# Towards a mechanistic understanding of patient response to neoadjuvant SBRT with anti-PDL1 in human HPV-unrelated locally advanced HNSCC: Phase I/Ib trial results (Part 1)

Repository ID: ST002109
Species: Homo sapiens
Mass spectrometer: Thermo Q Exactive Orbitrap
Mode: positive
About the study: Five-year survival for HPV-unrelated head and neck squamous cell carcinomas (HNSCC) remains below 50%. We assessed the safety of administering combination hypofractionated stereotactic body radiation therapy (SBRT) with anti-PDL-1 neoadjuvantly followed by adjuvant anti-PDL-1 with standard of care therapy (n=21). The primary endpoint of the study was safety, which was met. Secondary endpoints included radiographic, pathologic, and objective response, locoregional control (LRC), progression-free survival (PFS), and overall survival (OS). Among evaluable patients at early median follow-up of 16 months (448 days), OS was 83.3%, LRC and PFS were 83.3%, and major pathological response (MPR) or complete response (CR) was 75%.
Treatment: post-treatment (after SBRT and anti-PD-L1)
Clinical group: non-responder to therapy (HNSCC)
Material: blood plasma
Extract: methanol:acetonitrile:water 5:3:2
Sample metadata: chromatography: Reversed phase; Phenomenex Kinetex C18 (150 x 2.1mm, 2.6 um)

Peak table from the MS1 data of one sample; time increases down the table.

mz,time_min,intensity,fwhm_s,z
115.958,0.81,4.9e4,8,-
176.055,0.81,3.8e4,7,-
192.069,0.81,3.6e4,2,-
204.063,0.81,3.4e4,2,-
169.097,0.82,5.4e4,5,-
141.006,0.82,2.8e4,3,-
221.059,0.82,2.7e4,2,-
315.079,0.83,2.3e5,6,-
205.029,0.83,5.7e4,3,-
281.051,0.83,4.5e4,39,-
176.030,0.83,4.1e4,10,-
189.959,0.83,3.8e4,8,-
112.062,0.83,3.2e4,11,-
167.081,0.83,2.3e4,10,-
383.982,0.84,1.3e5,10,-
225.060,0.84,1.0e5,42,-
172.956,0.84,7.3e4,9,-
174.034,0.84,5.8e4,6,-
195.968,0.84,4.2e4,6,-
224.067,0.84,4.2e4,32,-
443.986,0.84,4.2e4,10,-
373.160,0.84,4.1e4,4,-
364.171,0.84,3.7e4,4,-
403.968,0.84,3.5e4,7,-
299.258,0.84,3.2e4,17,-
107.071,0.84,3.1e4,14,-
128.082,0.84,3.1e4,26,-
146.961,0.84,3.1e4,2,-
196.097,0.84,2.8e4,3,-
242.982,0.85,1.2e5,4,-
158.081,0.85,8.4e4,47,-
223.988,0.85,7.6e4,27,-
127.075,0.85,6.8e4,26,-
147.044,0.85,5.2e4,7,-
180.950,0.85,5.0e4,8,-
197.153,0.85,3.8e4,34,-
276.986,0.85,3.6e4,2,-
538.146,0.85,3.5e4,31,-
101.035,0.85,3.4e4,24,-
329.030,0.85,3.3e4,4,-
297.242,0.85,3.2e4,9,-
153.054,0.85,2.8e4,7,-
201.148,0.85,2.4e4,8,-
121.065,0.85,2.3e4,8,-
193.034,0.85,3.2e5,3,-
129.018,0.85,2.8e5,4,-
147.029,0.85,2.4e5,4,-
172.977,0.85,2.1e5,14,-
175.024,0.85,1.9e5,3,-
236.998,0.85,1.7e5,3,-
230.990,0.85,1.4e5,3,-
139.002,0.85,1.1e5,3,-
307.113,0.85,9.9e4,5,-
135.003,0.85,6.7e4,18,-
157.013,0.85,6.3e4,4,-
111.008,0.85,6.0e4,3,-
252.972,0.85,5.9e4,3,-
168.065,0.85,5.8e4,40,-
119.049,0.85,5.1e4,7,-
272.007,0.85,4.4e4,3,-
182.947,0.85,4.2e4,8,-
202.029,0.85,4.1e4,20,-
137.079,0.85,3.8e4,8,-
329.095,0.85,3.6e4,2,-
69.071,0.85,3.4e4,16,-
241.154,0.85,3.1e4,3,-
150.077,0.85,2.4e4,8,-
69.046,0.86,1.1e5,38,-
162.058,0.86,7.4e4,13,-
214.003,0.86,6.2e4,14,-
168.013,0.86,5.0e4,12,-
211.169,0.86,2.9e4,25,-
363.035,0.87,2.7e4,3,-
141.054,0.89,3.5e4,23,-
199.046,0.89,5.8e4,10,-
217.105,0.89,2.2e4,3,-
667.176,0.90,2.4e4,7,-
99.513,0.91,5.9e4,20,-
102.971,0.91,5.3e4,26,-
153.948,0.91,4.3e4,16,-
149.953,0.91,1.1e5,17,-
151.950,0.91,6.0e4,18,-
87.056,0.91,4.1e4,30,-
113.096,0.91,2.7e4,3,-
88.113,0.91,2.5e4,3,-
128.019,0.92,1.1e5,26,-
139.988,0.92,4.9e4,21,-
169.960,0.92,4.4e4,16,-
111.985,0.92,3.9e4,20,-
146.961,0.92,2.8e4,6,-
172.169,0.92,2.3e4,6,-
200.092,0.92,2.0e4,4,-
141.983,0.93,3.1e4,16,-
121.040,0.93,3.0e4,14,-
156.984,0.93,2.9e4,4,-
153.055,0.93,2.3e4,6,-
188.092,0.93,2.2e4,4,-
111.541,0.94,2.7e4,4,-
329.095,0.94,2.6e4,2,-
107.086,0.95,2.7e4,9,-
109.029,0.95,2.6e4,8,-
253.216,0.95,2.2e4,5,-
102.536,0.95,1.0e5,10,-
196.097,0.95,2.2e4,4,-
167.081,0.96,2.4e4,6,-
269.247,0.96,2.3e4,5,-
115.964,0.97,4.2e4,22,-
88.113,0.97,3.4e4,4,-
389.973,0.97,2.7e4,6,-
113.096,0.97,2.2e4,2,-
88.024,0.98,1.8e5,24,-
167.963,0.98,7.7e4,17,-
262.038,0.98,6.1e4,6,-
435.170,0.98,3.7e4,18,-
145.032,0.98,2.7e4,6,-
200.201,0.98,2.6e4,6,-
225.185,0.98,2.5e4,8,-
331.284,0.98,2.5e4,2,-
357.066,0.98,2.4e4,5,-
109.065,0.98,2.2e4,4,-
129.074,0.98,2.2e4,2,-
221.117,0.98,2.1e4,6,-
594.158,0.99,2.2e4,4,-
129.091,0.99,2.5e4,10,-
111.021,1.00,1.5e5,21,-
194.975,1.00,7.0e4,18,-
100.012,1.00,3.8e4,14,-
198.052,1.00,3.1e4,10,-
363.035,1.00,2.7e4,4,-
192.976,1.01,1.1e5,18,-
226.084,1.01,9.8e4,12,-
82.066,1.01,3.1e4,21,-
337.074,1.01,2.5e4,9,-
159.065,1.01,2.2e4,8,-
130.008,1.01,2.1e5,22,-
200.972,1.01,1.4e5,28,-
181.026,1.01,1.2e5,13,-
122.019,1.01,5.2e4,22,-
137.071,1.01,2.4e4,13,-
153.066,1.02,3.2e5,14,1
143.040,1.02,3.2e5,21,-
113.071,1.02,2.9e5,46,-
120.024,1.02,2.2e5,21,-
123.041,1.02,2.0e5,26,-
190.979,1.02,1.8e5,17,-
148.018,1.02,1.8e5,22,-
122.547,1.02,1.6e5,16,-
128.951,1.02,1.6e5,21,-
218.139,1.02,1.5e5,5,-
145.035,1.02,1.3e5,22,-
102.536,1.02,1.2e5,15,-
176.013,1.02,1.2e5,21,-
508.188,1.02,1.2e5,27,-
171.034,1.02,9.9e4,21,-
195.993,1.02,9.3e4,23,-
169.977,1.02,8.8e4,21,-
156.042,1.02,7.8e4,16,-
112.018,1.02,7.5e4,18,-
224.128,1.02,7.3e4,9,-
111.520,1.02,6.7e4,19,-
194.118,1.02,6.5e4,13,-
184.985,1.02,6.5e4,22,-
150.014,1.02,6.5e4,21,-
91.028,1.02,6.4e4,24,-
360.150,1.02,6.2e4,18,-
84.960,1.02,6.1e4,23,-
199.029,1.02,5.9e4,20,-
153.998,1.02,5.8e4,18,-
208.039,1.02,4.7e4,15,-
153.033,1.02,4.6e4,25,-
171.959,1.02,4.5e4,18,-
185.023,1.02,3.9e4,21,-
120.981,1.02,3.8e4,21,-
131.070,1.02,3.2e4,12,-
232.154,1.02,3.0e4,4,-
106.050,1.02,2.8e4,6,-
142.123,1.02,2.6e4,9,-
184.060,1.02,2.6e4,8,-
133.050,1.02,2.2e4,4,-
241.179,1.02,2.1e4,5,-
178.991,1.03,3.4e4,20,-
188.092,1.03,2.7e4,4,-
103.087,1.03,2.5e4,7,-
595.135,1.03,2.3e4,4,-
113.024,1.05,3.4e4,27,-
154.967,1.05,3.2e4,18,-
172.169,1.05,2.4e4,3,-
359.028,1.05,2.4e4,6,-
322.077,1.06,4.0e4,5,-
109.029,1.06,2.2e4,2,-
119.082,1.07,3.0e5,15,-
221.051,1.07,1.4e5,7,-
261.039,1.07,4.8e4,8,-
83.537,1.07,3.6e4,19,-
109.065,1.07,2.4e4,3,-
158.961,1.08,2.8e5,17,-
199.988,1.08,1.6e5,15,-
97.992,1.08,1.2e5,22,-
434.169,1.08,1.1e5,27,-
186.956,1.08,9.1e4,16,-
167.998,1.08,6.9e4,21,-
215.043,1.08,6.6e4,6,-
227.063,1.08,5.6e4,6,-
231.061,1.08,5.0e4,8,-
203.066,1.08,4.3e4,5,-
164.067,1.08,3.7e4,18,-
276.004,1.08,3.0e4,4,-
148.097,1.08,2.9e4,9,-
227.164,1.08,2.8e4,9,-
164.071,1.08,2.7e4,12,-
366.058,1.08,2.7e4,3,-
154.123,1.08,2.7e4,10,-
188.128,1.08,2.7e4,16,-
237.025,1.08,2.6e4,3,-
357.066,1.08,2.6e4,1,-
156.966,1.08,2.3e4,2,-
206.100,1.08,2.7e4,6,-
137.987,1.09,7.1e4,21,-
185.983,1.09,5.1e4,20,-
510.185,1.09,2.7e4,12,-
157.988,1.09,2.7e4,9,-
113.108,1.09,2.6e4,9,-
350.084,1.10,6.0e4,8,-
148.977,1.10,5.7e4,17,-
152.036,1.10,3.7e4,17,-
182.058,1.10,2.9e4,5,-
139.018,1.10,1.2e5,18,-
95.044,1.10,8.3e4,26,-
173.030,1.10,5.5e4,22,-
133.097,1.10,3.8e4,12,-
88.113,1.10,2.7e4,6,-
187.133,1.10,2.4e4,5,-
82.015,1.10,2.2e4,4,-
127.087,1.11,4.6e4,35,-
315.092,1.11,5.7e4,21,-
248.100,1.11,5.2e4,7,-
130.077,1.11,3.8e4,17,-
245.062,1.11,2.9e4,3,-
520.139,1.11,2.8e4,4,-
158.972,1.11,2.8e4,3,-
185.128,1.11,2.7e4,10,-
329.030,1.12,3.0e5,11,-
118.050,1.12,3.0e5,15,-
113.964,1.12,2.2e5,25,-
154.990,1.12,2.0e5,25,-
182.985,1.12,1.9e5,25,-
323.980,1.12,1.6e5,5,-
98.513,1.12,1.6e5,23,-
373.160,1.12,1.3e5,7,-
178.084,1.12,1.2e5,10,-
297.019,1.12,1.1e5,4,-
171.993,1.12,1.1e5,15,-
324.217,1.12,8.9e4,28,-
139.982,1.12,8.4e4,10,-
176.972,1.12,7.8e4,15,-
279.056,1.12,7.4e4,4,-
159.969,1.12,7.3e4,22,-
464.083,1.12,7.2e4,5,-
131.974,1.12,6.7e4,11,-
216.048,1.12,6.6e4,7,-
285.040,1.12,6.6e4,9,-
100.025,1.12,6.6e4,27,-
73.533,1.12,6.5e4,23,-
206.085,1.12,6.4e4,8,-
126.972,1.12,6.3e4,27,-
114.972,1.12,6.2e4,22,-
240.180,1.12,5.5e4,9,-
325.977,1.12,5.4e4,4,-
130.967,1.12,4.8e4,15,-
156.991,1.12,4.5e4,19,-
657.226,1.12,4.4e4,25,-
100.033,1.12,4.2e4,20,-
141.051,1.12,4.1e4,25,-
185.117,1.12,3.9e4,31,-
391.108,1.12,3.6e4,31,-
144.138,1.12,3.1e4,23,-
345.129,1.13,2.9e5,8,1
79.019,1.13,2.3e5,28,-
82.538,1.13,2.3e5,26,-
244.014,1.13,2.1e5,10,-
367.991,1.13,1.7e5,21,-
141.959,1.13,1.0e5,22,-
273.048,1.13,1.0e5,6,-
181.988,1.13,7.3e4,14,-
309.986,1.13,6.9e4,7,-
286.008,1.13,4.9e4,10,-
89.507,1.13,4.9e4,7,-
235.133,1.13,4.9e4,14,-
273.039,1.13,4.5e4,2,-
110.009,1.13,4.4e4,25,-
544.071,1.13,4.0e4,3,-
104.031,1.13,3.6e4,20,-
319.044,1.13,3.5e4,4,-
162.007,1.13,3.3e4,14,-
447.117,1.13,3.0e4,10,-
345.962,1.13,2.7e4,3,-
110.020,1.14,2.3e5,17,-
328.102,1.14,2.0e5,10,-
522.088,1.14,1.9e5,9,1
112.967,1.14,7.0e4,18,-
94.547,1.14,4.7e4,22,-
106.050,1.14,2.7e4,2,-
109.522,1.15,8.7e4,13,-
94.546,1.15,7.2e4,14,-
196.154,1.15,4.6e4,21,-
70.030,1.15,4.3e4,10,-
285.069,1.15,3.6e4,3,-
594.157,1.15,2.5e4,4,-
111.541,1.16,6.4e4,12,-
83.038,1.16,3.8e4,20,-
107.071,1.16,3.6e4,10,-
302.020,1.16,2.0e5,12,-
70.013,1.16,1.3e5,22,-
195.138,1.16,5.1e4,31,-
351.012,1.16,5.1e4,6,-
245.076,1.16,4.9e4,6,-
153.074,1.16,4.9e4,12,-
116.002,1.16,4.5e4,24,-
207.033,1.16,4.0e4,21,-
140.082,1.16,3.3e4,26,-
71.050,1.16,3.0e4,10,-
109.076,1.16,2.9e4,29,-
363.035,1.17,7.3e4,10,-
347.012,1.17,2.8e5,15,-
330.033,1.17,4.3e4,7,-
150.027,1.17,3.6e4,31,-
602.075,1.17,3.1e4,5,-
142.123,1.17,2.8e4,3,-
197.117,1.17,2.5e4,2,-
180.102,1.18,3.7e4,5,-
121.101,1.18,3.7e4,22,-
177.059,1.18,3.5e4,6,-
209.092,1.19,1.2e5,18,-
140.071,1.19,7.9e4,23,-
153.993,1.19,5.9e4,11,-
192.065,1.19,3.8e4,20,-
660.081,1.19,3.7e4,2,-
253.216,1.19,3.7e4,6,-
141.054,1.19,3.3e4,4,-
232.154,1.19,3.2e4,8,-
120.066,1.19,3.2e4,5,-
180.065,1.20,3.6e4,32,-
157.086,1.20,5.2e4,42,-
269.247,1.21,3.6e4,10,-
158.117,1.21,3.4e4,6,-
101.035,1.21,3.2e4,3,-
131.070,1.21,2.9e4,10,-
337.014,1.21,1.4e5,13,-
127.075,1.21,8.8e4,12,-
584.204,1.21,5.8e4,22,-
571.099,1.21,5.0e4,6,-
359.006,1.21,4.3e4,3,-
100.033,1.21,4.3e4,2,-
117.074,1.21,3.1e4,3,-
129.074,1.21,2.7e4,5,-
306.013,1.22,8.1e4,11,-
169.122,1.22,6.7e4,37,-
355.025,1.22,6.6e4,9,-
156.102,1.22,6.5e4,8,-
305.030,1.22,5.4e4,10,-
140.962,1.22,4.2e4,10,-
85.040,1.22,3.7e4,29,-
159.065,1.22,3.3e4,3,-
233.077,1.22,3.2e4,5,-
124.059,1.22,3.1e4,5,-
191.102,1.22,2.4e5,22,-
344.013,1.22,1.8e5,13,-
115.039,1.22,1.8e5,69,-
348.013,1.22,6.5e4,8,-
125.096,1.22,6.1e4,38,-
117.066,1.22,5.4e4,12,-
151.112,1.22,4.8e4,39,-
174.112,1.22,4.6e4,4,-
658.222,1.22,4.4e4,8,-
185.153,1.22,4.3e4,27,-
183.138,1.22,3.8e4,33,-
221.186,1.22,3.0e4,3,-
203.091,1.22,2.7e4,2,-
279.159,1.23,2.5e5,68,-
81.521,1.23,2.5e5,28,-
371.019,1.23,2.1e5,15,1
337.062,1.23,1.6e5,8,-
157.122,1.23,7.3e4,26,-
537.148,1.23,6.7e4,12,-
299.079,1.23,6.2e4,36,-
509.188,1.23,6.1e4,28,-
465.127,1.23,5.9e4,36,-
536.165,1.23,5.3e4,11,-
631.192,1.23,5.1e4,32,-
660.081,1.23,4.6e4,7,-
198.992,1.23,4.4e4,35,-
756.172,1.23,4.2e4,10,-
188.128,1.23,3.9e4,3,-
196.154,1.23,3.4e4,4,-
213.148,1.23,3.2e4,4,-
153.054,1.23,3.2e4,15,-
582.206,1.23,1.4e5,13,-
135.080,1.23,7.7e4,39,-
557.173,1.23,5.3e4,6,-
156.065,1.23,5.1e4,40,-
